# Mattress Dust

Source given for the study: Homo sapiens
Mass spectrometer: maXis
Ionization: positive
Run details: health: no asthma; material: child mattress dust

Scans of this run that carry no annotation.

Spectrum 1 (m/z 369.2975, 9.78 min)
# m/z (Th),Height
352.3919,133
367.1905,32
369.2970,999

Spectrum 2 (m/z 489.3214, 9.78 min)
# m/z (Th),Height
177.1145,77
438.2851,65
481.2584,58
489.3208,999

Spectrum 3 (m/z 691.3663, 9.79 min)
# m/z (Th),Height
177.1101,9
571.4180,40
572.4177,17
691.3672,999

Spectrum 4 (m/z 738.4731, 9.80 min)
# m/z (Th),Height
133.0862,43
144.0798,26
166.0899,38
289.1582,29
325.2723,32
436.3417,60
437.3428,30
599.5032,46
615.4374,56
616.4455,29
735.2802,28
735.3921,999
735.5214,203
736.3958,821
736.5275,105
738.4733,615

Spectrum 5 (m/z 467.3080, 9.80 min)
# m/z (Th),Height
133.0856,71
144.0746,52
177.1126,60
281.2490,53
333.1847,38
467.3078,999

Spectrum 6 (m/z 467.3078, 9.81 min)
# m/z (Th),Height
133.0871,47
333.1911,39
377.2166,29
464.7972,33
467.3087,999

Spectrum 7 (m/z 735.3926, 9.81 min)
# m/z (Th),Height
133.0859,17
177.1104,20
615.4424,21
616.4412,11
635.4561,19
735.3928,999

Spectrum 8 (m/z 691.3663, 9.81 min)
# m/z (Th),Height
133.0878,38
177.1120,17
188.1015,14
571.4157,43
691.3660,999

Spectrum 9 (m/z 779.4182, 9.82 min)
# m/z (Th),Height
133.0852,12
177.1137,11
184.0726,23
659.4789,23
678.4815,23
679.4800,12
779.4175,999

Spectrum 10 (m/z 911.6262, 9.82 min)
# m/z (Th),Height
911.4977,346
911.6277,999

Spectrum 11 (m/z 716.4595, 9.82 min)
# m/z (Th),Height
133.0848,43
144.0760,87
166.0890,45
177.1101,55
289.1642,32
573.4863,46
633.4544,172
634.4559,83
635.4566,43
716.4594,999

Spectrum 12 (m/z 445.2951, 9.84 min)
# m/z (Th),Height
333.1813,109
437.2383,98
445.2961,999

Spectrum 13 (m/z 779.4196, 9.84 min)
# m/z (Th),Height
184.0738,23
659.4780,20
678.4792,21
679.4797,21
694.4609,23
694.9522,28
779.4204,999

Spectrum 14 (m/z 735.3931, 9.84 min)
# m/z (Th),Height
133.0848,31
166.0860,21
177.1102,23
615.4449,25
635.4607,39
694.4432,20
735.3934,999

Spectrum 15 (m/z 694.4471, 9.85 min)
# m/z (Th),Height
133.0861,46
144.0759,57
166.0901,26
177.1109,31
289.1626,34
311.2925,29
463.2506,29
691.3672,387
691.4965,259
692.3685,186
692.5012,183
694.4488,999

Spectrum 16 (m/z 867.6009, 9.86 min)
# m/z (Th),Height
867.4719,92
867.6021,999

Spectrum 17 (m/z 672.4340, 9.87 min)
# m/z (Th),Height
133.0851,34
144.0774,60
166.0894,36
177.1138,38
289.1624,25
589.4294,27
672.4332,999

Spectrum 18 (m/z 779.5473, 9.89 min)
# m/z (Th),Height
184.0756,9
779.5478,999

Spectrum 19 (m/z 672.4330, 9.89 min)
# m/z (Th),Height
177.1126,83
283.2646,57
589.4236,66
590.4264,50
672.4320,999

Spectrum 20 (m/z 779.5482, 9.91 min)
# m/z (Th),Height
184.0739,12
779.5484,999

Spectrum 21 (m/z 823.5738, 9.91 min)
# m/z (Th),Height
823.4507,66
823.5731,999

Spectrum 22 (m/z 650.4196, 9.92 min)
# m/z (Th),Height
133.0856,38
166.0905,34
177.1163,41
188.0989,35
333.1891,39
647.3337,38
647.4688,192
648.4727,200
650.4186,999

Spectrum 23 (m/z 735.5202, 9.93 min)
# m/z (Th),Height
733.4844,6
735.5208,999

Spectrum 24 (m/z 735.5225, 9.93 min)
# m/z (Th),Height
735.3973,15
735.5228,999

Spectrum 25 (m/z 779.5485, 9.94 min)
# m/z (Th),Height
184.0734,15
779.5486,999

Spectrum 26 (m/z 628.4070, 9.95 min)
# m/z (Th),Height
133.0852,68
144.0776,57
166.0915,35
177.1106,31
210.1157,27
628.4080,999

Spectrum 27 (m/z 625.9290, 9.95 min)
# m/z (Th),Height
133.0874,691
177.1112,999
221.1397,583
255.2308,783

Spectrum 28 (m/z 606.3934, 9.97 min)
# m/z (Th),Height
133.0862,21
144.0784,35
177.1129,25
569.3195,20
603.4434,431
604.4474,233
606.3942,999

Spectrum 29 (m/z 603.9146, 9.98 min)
# m/z (Th),Height
133.0845,999
144.0763,385
166.0890,601
177.1099,345
188.1030,367

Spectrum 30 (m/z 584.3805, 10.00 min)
# m/z (Th),Height
133.0882,68
144.0758,28
166.0876,29
177.1115,27
188.1063,25
227.1640,36
311.2949,47
333.1856,31
393.2082,24
584.3810,999

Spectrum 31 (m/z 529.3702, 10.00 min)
# m/z (Th),Height
142.9371,34
529.3706,999

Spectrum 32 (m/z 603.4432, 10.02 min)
# m/z (Th),Height
133.0872,13
603.4439,999

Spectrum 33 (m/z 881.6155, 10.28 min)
# m/z (Th),Height
881.6127,999

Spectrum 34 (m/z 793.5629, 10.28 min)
# m/z (Th),Height
793.5623,999

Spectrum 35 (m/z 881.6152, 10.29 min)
# m/z (Th),Height
881.6156,999

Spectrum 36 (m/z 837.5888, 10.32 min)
# m/z (Th),Height
837.5889,999

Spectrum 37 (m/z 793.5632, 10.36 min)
# m/z (Th),Height
184.0752,22
793.5634,999

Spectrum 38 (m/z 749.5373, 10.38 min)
# m/z (Th),Height
749.5359,999

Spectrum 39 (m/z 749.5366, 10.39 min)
# m/z (Th),Height
608.4878,30
749.5374,999

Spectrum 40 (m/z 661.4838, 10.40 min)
# m/z (Th),Height
661.4858,999

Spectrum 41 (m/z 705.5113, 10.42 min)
# m/z (Th),Height
184.0742,33
309.2740,32
321.2423,21
703.4615,17
705.5110,999

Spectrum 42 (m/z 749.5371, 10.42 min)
# m/z (Th),Height
184.0719,57
411.2040,54
749.5371,999

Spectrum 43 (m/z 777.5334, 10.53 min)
# m/z (Th),Height
184.0728,46
775.5544,54
777.5325,999

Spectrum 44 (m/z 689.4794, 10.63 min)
# m/z (Th),Height
311.2932,28
687.4999,52
689.4817,999

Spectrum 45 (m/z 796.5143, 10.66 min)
# m/z (Th),Height
133.0827,66
144.0750,146
166.0910,86
177.1102,67
333.1886,44
377.2173,62
794.5377,43
796.5151,999

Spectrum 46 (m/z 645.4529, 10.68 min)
# m/z (Th),Height
645.4526,999

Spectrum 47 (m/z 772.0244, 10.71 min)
# m/z (Th),Height
133.0858,783
166.0886,542
177.1111,999
184.0729,512
188.1021,673
419.2315,474
471.3300,546

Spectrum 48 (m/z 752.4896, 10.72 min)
# m/z (Th),Height
133.0867,55
144.0758,49
166.0886,24
177.1127,41
188.1025,75
210.1172,26
377.2202,33
455.3262,23
471.3265,24
752.4893,999

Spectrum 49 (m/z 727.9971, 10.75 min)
# m/z (Th),Height
133.0848,999
134.0894,360
144.0769,911
166.0893,569
177.1124,762
188.1010,689
221.1370,476
333.1862,353
377.2148,250
421.2395,338
485.3529,239
507.2717,246
701.3868,235
725.8212,296
726.4509,338

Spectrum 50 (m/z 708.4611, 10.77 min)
# m/z (Th),Height
133.0840,45
144.0754,45
146.0956,17
166.0878,47
177.1120,24
188.1015,29
221.1384,19
232.1264,21
309.2777,41
311.2961,20
377.2150,35
708.4619,999

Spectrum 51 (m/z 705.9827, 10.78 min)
# m/z (Th),Height
117.0894,262
133.0850,908
144.0762,884
166.0889,999
177.1129,640
184.0738,286
210.1153,328
221.1349,342
232.1251,292
265.1609,396
309.2777,284
377.2097,311
419.2199,218
421.2392,340
703.4874,433
